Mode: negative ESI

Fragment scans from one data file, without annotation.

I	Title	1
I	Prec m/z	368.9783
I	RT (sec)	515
> (108.991) 34
> (118.993) 33
> (168.989) 41
> (192.989) 54
> (282.981) 53
> (304.982) 34
> (348.972) 63
> (368.978) 999

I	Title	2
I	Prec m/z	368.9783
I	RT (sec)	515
> (192.989) 52
> (255.233) 55
> (282.981) 52
> (348.973) 73
> (368.978) 999

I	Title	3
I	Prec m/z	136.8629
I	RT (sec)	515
> (99.926) 100
> (136.863) 999

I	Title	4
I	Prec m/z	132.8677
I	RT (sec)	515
> (115.921) 999
> (132.868) 470

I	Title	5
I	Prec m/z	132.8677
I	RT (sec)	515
> (115.921) 999
> (132.868) 580

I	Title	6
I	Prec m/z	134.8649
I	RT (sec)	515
> (99.926) 144
> (134.866) 999

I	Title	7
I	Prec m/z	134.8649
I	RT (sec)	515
> (99.926) 229
> (117.918) 90
> (134.865) 999

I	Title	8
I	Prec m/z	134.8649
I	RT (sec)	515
> (99.926) 166
> (117.919) 60
> (134.866) 999

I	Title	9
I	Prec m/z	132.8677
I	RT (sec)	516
> (115.921) 999
> (132.868) 323

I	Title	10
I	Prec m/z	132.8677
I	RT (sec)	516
> (115.921) 999
> (132.868) 506

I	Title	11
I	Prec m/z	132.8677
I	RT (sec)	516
> (115.921) 999
> (132.868) 595

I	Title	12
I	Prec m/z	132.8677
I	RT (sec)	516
> (115.921) 999
> (132.868) 527
